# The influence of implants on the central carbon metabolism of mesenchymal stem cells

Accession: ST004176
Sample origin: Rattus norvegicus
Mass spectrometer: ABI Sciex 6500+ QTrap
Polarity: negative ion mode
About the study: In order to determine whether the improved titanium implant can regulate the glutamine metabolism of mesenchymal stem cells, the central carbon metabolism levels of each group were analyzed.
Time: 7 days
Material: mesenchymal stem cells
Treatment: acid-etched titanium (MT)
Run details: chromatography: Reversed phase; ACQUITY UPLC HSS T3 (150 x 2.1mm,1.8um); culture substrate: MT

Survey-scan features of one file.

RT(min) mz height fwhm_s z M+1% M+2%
0.09 136.800 2.7e3 3 - - -
0.17 136.800 2.0e3 2 - - -
0.26 205.900 4.0e3 6 - - -
0.45 136.800 1.7e3 3 - - -
0.59 205.900 4.0e3 3 - - -
0.84 136.800 2.0e3 4 - - -
0.86 78.900 4.3e3 2 - - -
0.89 205.900 1.3e5 2 - - -
1.03 78.900 1.3e3 3 - - -
1.11 78.900 1.3e3 4 - - -
1.43 78.900 4.0e3 2 - - -
1.70 78.900 1.3e3 14 - - -
1.79 205.900 1.6e4 7 - - -
2.06 205.900 1.7e3 7 - - -
2.23 205.900 2.7e3 5 - - -
2.38 205.900 2.3e3 6 - - -
2.56 205.900 1.7e3 4 - - -
2.69 205.900 3.3e3 2 - - -
3.04 205.900 1.2e4 3 - - -
3.37 78.900 2.0e3 4 - - -
3.42 136.800 1.7e3 3 - - -
3.49 205.900 3.7e3 4 - - -
3.63 136.800 2.3e3 4 - - -
3.86 205.900 4.0e3 4 - - -
3.99 205.900 2.0e3 5 - - -
4.16 136.800 1.3e3 5 - - -
4.21 205.900 2.7e3 2 - - -
4.36 78.900 2.0e3 3 - - -
4.37 205.900 6.0e3 4 - - -
4.40 136.800 2.0e3 4 - - -
4.57 136.800 3.3e3 3 - - -
4.59 232.900 1.3e3 3 - - -
4.68 78.900 3.0e3 2 - - -
4.78 205.900 2.0e3 4 - - -
4.90 205.900 3.0e3 3 - - -
5.04 78.900 2.7e3 2 - - -
5.26 78.900 2.3e3 4 - - -
5.40 78.900 2.0e3 2 - - -
5.41 136.800 6.7e3 2 - - -
5.41 205.900 5.3e3 3 - - -
